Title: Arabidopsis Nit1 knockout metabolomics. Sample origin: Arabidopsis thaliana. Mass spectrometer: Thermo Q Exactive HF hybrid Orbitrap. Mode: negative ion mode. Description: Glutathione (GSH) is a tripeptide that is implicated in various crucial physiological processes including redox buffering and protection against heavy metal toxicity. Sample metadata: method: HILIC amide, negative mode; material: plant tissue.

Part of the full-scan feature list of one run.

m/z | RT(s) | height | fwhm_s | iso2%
61.420 | 207 | 3.1e5 | 3 | -
61.853 | 208 | 3.3e6 | 2 | -
232.008 | 209 | 3.5e5 | 3 | -
397.147 | 210 | 1.1e6 | 6 | -
197.906 | 210 | 9.0e5 | 8 | -
464.177 | 211 | 9.8e5 | 4 | -
425.069 | 212 | 7.0e5 | 3 | -
416.084 | 212 | 3.6e5 | 5 | -
236.005 | 212 | 3.0e5 | 3 | -
124.983 | 212 | 3.8e6 | 39 | -
213.916 | 212 | 3.3e6 | 5 | -
269.907 | 212 | 2.4e6 | 2 | -
303.887 | 212 | 2.0e6 | 6 | -
186.905 | 212 | 1.4e6 | 5 | -
265.912 | 212 | 1.0e6 | 4 | -
116.927 | 212 | 8.5e5 | 5 | -
280.046 | 212 | 4.2e5 | 3 | -
200.020 | 212 | 3.3e5 | 3 | -
263.892 | 212 | 2.7e5 | 4 | -
263.016 | 213 | 9.5e5 | 4 | -
247.892 | 213 | 7.3e5 | 6 | -
182.045 | 213 | 7.9e5 | 4 | -
422.131 | 213 | 3.7e5 | 5 | -
115.920 | 214 | 9.1e5 | 2 | -
242.899 | 214 | 3.4e5 | 2 | -
103.919 | 214 | 2.0e6 | 6 | -
149.912 | 214 | 7.6e5 | 5 | -
188.903 | 214 | 3.7e5 | 6 | -
62.388 | 215 | 3.6e5 | 6 | -
221.045 | 217 | 1.0e6 | 2 | -
385.089 | 217 | 2.8e6 | 9 | -
61.395 | 218 | 2.5e6 | 11 | -
212.075 | 218 | 3.5e5 | 4 | -
62.587 | 218 | 2.5e6 | 32 | -
100.932 | 218 | 4.2e5 | 6 | -
62.399 | 220 | 7.7e5 | 8 | -
263.016 | 220 | 6.5e5 | 6 | -
397.146 | 220 | 4.2e5 | 3 | -
199.901 | 220 | 3.3e5 | 3 | -
269.907 | 220 | 1.7e6 | 2 | -
263.892 | 220 | 7.3e5 | 5 | -
450.199 | 221 | 2.4e6 | 3 | -
193.910 | 221 | 4.1e5 | 30 | -
364.843 | 221 | 2.9e5 | 3 | -
422.131 | 221 | 6.9e5 | 3 | -
247.948 | 221 | 3.7e6 | 79 | -
269.907 | 223 | 1.9e6 | 2 | -
164.937 | 223 | 1.1e6 | 2 | -
62.388 | 223 | 3.7e5 | 2 | -
245.895 | 224 | 3.9e6 | 9 | -
182.045 | 224 | 3.2e6 | 3 | -
240.902 | 224 | 2.5e6 | 3 | -
103.919 | 224 | 2.3e6 | 2 | -
213.916 | 224 | 2.3e6 | 3 | -
116.927 | 224 | 1.6e6 | 2 | -
186.905 | 224 | 1.2e6 | 3 | -
197.906 | 224 | 1.1e6 | 2 | -
282.902 | 224 | 9.6e5 | 2 | -
265.912 | 224 | 9.3e5 | 3 | -
149.912 | 224 | 9.2e5 | 3 | -
115.920 | 224 | 8.8e5 | 7 | -
416.084 | 224 | 9.2e5 | 3 | -
256.046 | 224 | 7.1e5 | 3 | -
60.475 | 224 | 3.4e5 | 3 | -
203.997 | 225 | 2.9e6 | 2 | -
225.985 | 225 | 8.6e5 | 1 | -
291.089 | 225 | 3.5e6 | 2 | -
315.072 | 225 | 3.4e6 | 2 | -
265.896 | 225 | 3.4e6 | 2 | -
154.014 | 225 | 3.3e6 | 2 | -
305.070 | 225 | 3.3e6 | 2 | -
192.033 | 225 | 2.5e6 | 2 | -
295.086 | 225 | 2.1e6 | 2 | -
297.138 | 225 | 1.7e6 | 2 | -
115.002 | 225 | 1.0e6 | 2 | -
200.019 | 225 | 9.8e5 | 3 | -
343.042 | 225 | 9.0e5 | 3 | -
224.056 | 225 | 8.7e5 | 1 | -
465.180 | 225 | 7.3e5 | 2 | -
246.008 | 225 | 6.4e5 | 2 | -
251.060 | 225 | 6.3e5 | 2 | -
248.894 | 225 | 3.5e5 | 2 | -
232.046 | 225 | 3.3e5 | 2 | -
263.016 | 225 | 1.4e6 | 7 | -
134.894 | 225 | 1.1e6 | 2 | -
394.099 | 225 | 1.0e6 | 6 | -
422.131 | 225 | 8.8e5 | 4 | -
133.013 | 225 | 7.0e5 | 3 | -
397.147 | 225 | 6.5e5 | 14 | -
605.239 | 225 | 5.8e5 | 2 | -
451.202 | 225 | 3.5e5 | 3 | -
132.029 | 225 | 3.5e5 | 3 | -
122.975 | 226 | 2.1e6 | 2 | -
91.002 | 226 | 1.7e6 | 3 | -
636.134 | 226 | 6.5e5 | 2 | -
248.922 | 226 | 6.3e5 | 9 | -
214.880 | 226 | 3.5e6 | 25 | 30
222.830 | 226 | 1.0e6 | 6 | -
224.827 | 226 | 1.0e6 | 7 | -
134.894 | 227 | 1.4e6 | 4 | -
433.210 | 227 | 4.7e5 | 8 | -
136.891 | 227 | 4.2e5 | 9 | -
212.884 | 227 | 2.7e5 | 8 | -
168.886 | 227 | 5.1e5 | 10 | -
89.023 | 228 | 3.4e6 | 3 | -
117.018 | 228 | 1.1e6 | 4 | -
128.009 | 228 | 9.7e5 | 3 | -
152.034 | 228 | 2.7e5 | 15 | -
100.932 | 229 | 1.8e6 | 5 | -
405.141 | 229 | 4.2e5 | 6 | -
100.003 | 230 | 1.5e6 | 3 | -
344.099 | 230 | 1.1e6 | 7 | -
207.932 | 230 | 7.2e5 | 7 | -
252.925 | 230 | 6.1e5 | 5 | -
299.008 | 230 | 3.4e5 | 7 | -
112.987 | 230 | 3.1e5 | 5 | -
89.023 | 231 | 3.2e6 | 4 | -
191.958 | 231 | 9.0e5 | 6 | -
236.951 | 231 | 6.2e5 | 5 | -
144.922 | 231 | 5.3e5 | 10 | -
197.807 | 231 | 4.5e6 | 23 | 46
195.810 | 231 | 3.7e6 | 23 | -
122.975 | 231 | 1.8e6 | 5 | -
118.022 | 231 | 6.8e5 | 2 | -
495.155 | 231 | 6.8e5 | 4 | -
509.170 | 231 | 6.8e5 | 5 | -
385.114 | 231 | 5.5e5 | 25 | -
201.802 | 231 | 4.8e5 | 21 | -
309.119 | 231 | 3.4e5 | 9 | -
122.024 | 231 | 3.2e5 | 8 | -
447.188 | 231 | 2.9e5 | 7 | -
423.161 | 231 | 2.9e5 | 8 | -
442.139 | 231 | 2.8e5 | 5 | -
100.003 | 232 | 1.2e6 | 3 | -
73.028 | 232 | 1.3e6 | 2 | -
89.023 | 233 | 2.8e6 | 3 | -
421.164 | 233 | 7.6e5 | 8 | -
132.867 | 234 | 9.1e5 | 10 | -
129.038 | 234 | 6.4e5 | 3 | -
91.002 | 234 | 2.0e6 | 9 | -
73.028 | 235 | 3.8e6 | 2 | -
99.008 | 235 | 2.3e6 | 3 | -
72.992 | 235 | 2.2e6 | 5 | -
91.003 | 235 | 1.7e6 | 4 | -
100.003 | 235 | 1.2e6 | 16 | -
153.868 | 235 | 5.0e5 | 14 | -
216.944 | 235 | 4.1e5 | 7 | -
277.861 | 236 | 1.0e6 | 7 | -
279.858 | 236 | 1.0e6 | 7 | -
464.178 | 236 | 6.6e5 | 17 | -
241.884 | 236 | 2.8e5 | 8 | -
155.865 | 236 | 2.7e5 | 13 | -
73.028 | 236 | 3.3e6 | 5 | -
281.855 | 236 | 3.2e5 | 7 | -
189.076 | 237 | 4.0e5 | 6 | -
89.023 | 238 | 2.9e6 | 4 | -
149.045 | 238 | 4.9e5 | 10 | -
113.023 | 238 | 3.0e5 | 12 | -
118.022 | 239 | 1.4e6 | 2 | -
377.109 | 239 | 1.4e6 | 14 | -
243.064 | 239 | 4.0e5 | 7 | -
167.045 | 239 | 5.5e5 | 8 | -
213.017 | 240 | 3.4e5 | 9 | -
135.065 | 241 | 6.7e5 | 8 | -
171.029 | 241 | 6.3e5 | 6 | -
240.036 | 242 | 5.7e5 | 10 | -
259.931 | 242 | 3.1e5 | 6 | -
364.089 | 242 | 9.3e5 | 14 | -
450.162 | 242 | 8.4e5 | 25 | -
231.932 | 242 | 7.2e5 | 28 | -
134.894 | 242 | 5.3e5 | 11 | -
173.045 | 242 | 5.1e5 | 17 | -
171.042 | 242 | 4.7e5 | 5 | -
148.061 | 242 | 3.5e5 | 6 | -
122.975 | 243 | 2.2e6 | 5 | -
226.108 | 243 | 3.8e6 | 15 | 1
132.867 | 243 | 1.3e6 | 7 | -
175.060 | 243 | 5.2e5 | 31 | -
144.922 | 243 | 4.5e5 | 23 | -
322.093 | 244 | 2.4e6 | 7 | -
187.860 | 244 | 2.2e6 | 25 | -
385.089 | 244 | 1.1e6 | 8 | -
335.073 | 244 | 4.6e5 | 8 | 96
348.102 | 244 | 4.2e5 | 12 | -
111.008 | 244 | 4.0e5 | 11 | -
339.067 | 244 | 2.9e5 | 8 | -
189.857 | 245 | 1.4e6 | 25 | -
255.822 | 245 | 4.9e5 | 12 | -
257.819 | 245 | 4.9e5 | 12 | -
91.002 | 247 | 1.9e6 | 6 | -
347.099 | 247 | 2.5e6 | 14 | -
387.166 | 247 | 2.2e6 | 11 | -
147.065 | 247 | 2.1e6 | 24 | -
404.120 | 247 | 1.3e6 | 7 | -
129.018 | 247 | 1.3e6 | 4 | -
133.050 | 247 | 1.1e6 | 7 | -
350.037 | 247 | 7.6e5 | 9 | -
112.984 | 247 | 3.6e5 | 21 | -
146.938 | 247 | 3.0e5 | 7 | -
361.151 | 248 | 2.2e6 | 11 | 4
